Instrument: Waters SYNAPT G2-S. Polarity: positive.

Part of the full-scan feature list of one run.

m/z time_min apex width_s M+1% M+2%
808.938 13.97 5.3e3 25 - -
799.381 13.97 4.9e3 38 - -
839.246 13.97 4.8e3 30 - -
794.389 13.97 4.4e3 59 83 -
841.299 13.97 4.3e3 64 - -
764.234 13.97 4.2e3 25 - -
801.388 13.97 4.1e3 26 - -
756.126 13.97 3.4e3 17 - -
828.300 13.97 3.2e3 54 - -
772.043 13.97 3.1e3 25 - -
842.408 13.97 3.0e3 54 - -
830.154 13.97 2.9e3 55 - -
847.405 13.97 2.9e3 75 - -
794.284 13.97 2.9e3 42 - -
835.935 13.97 2.8e3 21 - -
843.254 13.97 2.7e3 33 - -
771.419 13.97 2.5e3 50 - -
756.385 13.97 2.5e3 47 - -
834.147 13.97 2.5e3 30 - -
848.107 13.97 2.4e3 34 - -
796.236 13.97 2.3e3 33 - -
835.358 14.03 1.6e4 12 - -
835.250 14.03 1.6e4 21 - -
835.200 14.03 1.3e4 12 - -
835.150 14.03 1.2e4 12 - -
808.844 14.03 1.1e4 17 - -
808.741 14.03 1.0e4 12 - -
835.093 14.03 1.0e4 17 - -
835.040 14.03 9.9e3 12 50 -
835.308 14.03 9.3e3 30 - -
836.460 14.03 8.2e3 21 - -
808.896 14.03 8.0e3 33 - -
793.493 14.03 7.8e3 17 - -
836.414 14.03 7.7e3 30 - -
836.243 14.03 7.2e3 16 91 -
793.641 14.03 7.2e3 16 - -
808.994 14.03 6.8e3 26 53 -
808.697 14.03 6.3e3 16 - -
838.514 14.03 5.2e3 30 56 -
808.643 14.03 5.1e3 30 - -
836.142 14.03 4.8e3 21 - -
835.523 14.03 4.2e3 17 - -
836.722 14.03 3.9e3 17 - -
770.374 14.03 3.6e3 25 - -
828.402 14.03 3.3e3 71 - -
769.518 14.03 3.2e3 38 - -
808.786 14.10 6.8e3 30 47 -
809.041 14.10 3.7e3 26 - -
836.667 14.10 3.7e3 17 84 -
808.679 14.10 3.1e3 38 - -
831.246 14.10 3.1e3 75 - -
837.262 14.10 3.0e3 38 - -
788.151 14.10 2.5e3 34 - -
843.405 14.18 3.6e3 55 - -
838.147 14.18 3.6e3 33 - -
836.687 14.18 3.0e3 84 - -
763.087 14.24 3.5e3 43 - -
838.102 14.24 2.9e3 26 - -
548.801 14.32 4.3e3 21 - -
814.425 14.32 4.1e3 68 - -
791.737 14.32 4.1e3 50 - -
848.161 14.32 3.7e3 38 - -
846.458 14.32 3.3e3 68 - -
838.451 14.32 2.8e3 33 - -
815.591 14.32 2.2e3 30 - -
769.335 14.38 6.1e3 52 - -
814.673 14.38 3.0e3 59 - -
768.974 14.38 2.9e3 47 - -
772.784 14.38 2.8e3 54 - -
826.399 14.38 2.8e3 42 - -
746.383 14.38 2.8e3 43 - -
814.598 14.38 2.6e3 34 - -
763.513 14.38 2.5e3 21 - -
792.070 14.46 1.1e4 21 - -
792.408 14.46 7.3e3 21 - -
679.062 14.46 7.0e3 16 - -
820.793 14.46 6.9e3 21 34 -
791.905 14.46 6.5e3 26 135 -
679.205 14.46 6.2e3 21 - -
678.919 14.46 5.9e3 16 - -
803.709 14.46 5.1e3 21 - -
846.360 14.46 4.9e3 80 102 -
679.348 14.46 4.6e3 21 - -
846.651 14.46 4.4e3 63 - -
833.932 14.46 4.1e3 25 - -
849.650 14.46 3.9e3 42 - -
704.966 14.46 3.7e3 113 - -
819.036 14.46 3.5e3 54 - -
803.904 14.53 7.3e3 17 - -
845.753 14.53 5.0e3 38 - -
846.723 14.53 3.8e3 33 - -
769.697 14.53 3.8e3 54 - -
830.943 14.53 3.4e3 30 - -
848.058 14.53 3.4e3 80 - -
839.148 14.53 3.4e3 21 - -
829.424 14.53 3.2e3 46 - -
849.427 14.53 3.0e3 30 - -
816.997 14.53 2.7e3 33 - -
833.170 14.53 2.6e3 63 - -
838.423 14.53 2.5e3 54 - -
830.356 14.53 2.4e3 50 - -
848.289 14.53 2.2e3 30 - -
845.951 14.59 6.6e3 38 - -
839.427 14.59 4.0e3 50 - -
830.813 14.59 3.1e3 46 - -
824.429 14.59 2.5e3 21 - -
821.126 14.59 2.3e3 55 - -
842.608 14.59 2.3e3 30 - -
846.059 14.67 1.0e4 55 - -
769.324 14.67 8.2e3 80 - -
769.154 14.67 5.8e3 33 - -
845.870 14.67 5.0e3 59 - -
846.790 14.67 4.6e3 54 - -
846.933 14.67 4.3e3 73 - -
705.468 14.67 4.0e3 59 - -
846.574 14.67 3.8e3 76 - -
769.432 14.67 3.6e3 38 - -
845.659 14.67 3.5e3 76 136 -
849.750 14.67 3.4e3 47 - -
848.457 14.67 3.2e3 73 - -
761.734 14.67 3.0e3 33 - -
848.374 14.67 2.9e3 38 - -
831.426 14.67 2.6e3 63 - -
821.601 14.67 2.4e3 47 - -
843.244 14.67 2.3e3 38 - -
660.768 14.73 1.2e4 17 - -
770.398 14.73 6.0e3 17 - -
769.508 14.73 5.0e3 63 - -
848.256 14.73 3.5e3 30 - -
835.187 14.73 3.2e3 38 - -
833.420 14.73 3.2e3 30 - -
832.421 14.73 2.9e3 42 - -
842.252 14.73 2.8e3 38 - -
830.586 14.73 2.8e3 43 129 -
848.780 14.73 2.4e3 30 - -
848.661 14.73 2.4e3 47 - -
835.126 14.73 2.3e3 17 - -
843.764 14.73 2.2e3 26 - -
796.402 14.73 2.0e3 38 - -
844.284 14.73 2.0e3 22 - -
770.562 14.81 1.2e4 22 110 -
771.063 14.81 1.1e4 25 - -
660.624 14.81 9.2e3 17 - -
846.158 14.81 9.0e3 59 - -
845.961 14.81 8.8e3 73 - -
660.912 14.81 8.4e3 21 - -
769.054 14.81 7.9e3 47 - -
705.217 14.81 7.0e3 68 - -
845.765 14.81 6.4e3 50 109 -
705.051 14.81 4.9e3 64 85 -
830.292 14.81 4.0e3 55 126 -
846.732 14.81 3.8e3 17 - -
832.177 14.81 3.2e3 38 71 -
819.430 14.81 3.2e3 63 - -
819.802 14.81 2.9e3 30 - -
849.855 14.81 2.6e3 50 - -
841.838 14.81 2.5e3 46 - -
779.696 14.81 2.1e3 37 - -
769.144 14.87 9.6e3 46 - -
769.237 14.87 9.0e3 59 - -
845.859 14.87 7.7e3 30 - -
830.869 14.87 5.9e3 38 - -
830.998 14.87 5.7e3 35 - -
705.302 14.87 5.5e3 84 - -
705.134 14.87 4.9e3 68 - -
713.830 14.87 3.3e3 33 - -
817.424 14.87 3.0e3 30 - -
831.174 14.87 2.9e3 33 - -
849.559 14.87 2.9e3 25 - -
768.873 14.87 2.7e3 30 - -
830.617 14.87 2.7e3 38 117 -
829.179 14.87 2.6e3 47 - -
830.931 14.96 7.5e3 25 - -
768.961 14.96 5.9e3 59 - -
830.743 14.96 5.5e3 42 75 -
831.049 14.96 4.7e3 43 - -
848.358 14.96 4.4e3 64 - -
842.236 14.96 3.9e3 21 - -
794.921 14.96 3.5e3 34 - -
779.601 14.96 3.2e3 30 - -
794.408 14.96 3.1e3 50 - -
832.110 14.96 2.9e3 30 - -
817.559 14.96 2.8e3 38 - -
828.431 14.96 2.7e3 30 - -
779.414 14.96 2.6e3 17 - -
783.403 14.96 2.0e3 30 - -
769.417 15.02 5.0e3 106 - -
798.406 15.02 4.9e3 38 - -
833.230 15.02 4.7e3 50 - -
762.068 15.02 4.0e3 42 - -
761.568 15.02 3.8e3 30 116 -
842.441 15.02 3.5e3 26 - -
830.141 15.02 3.2e3 30 - -
814.338 15.02 3.0e3 50 - -
829.048 15.02 3.0e3 34 - -
798.142 15.02 3.0e3 33 - -
846.429 15.02 2.8e3 42 - -
827.421 15.02 2.8e3 33 - -
769.606 15.02 2.7e3 33 - -
842.046 15.02 2.5e3 38 - -
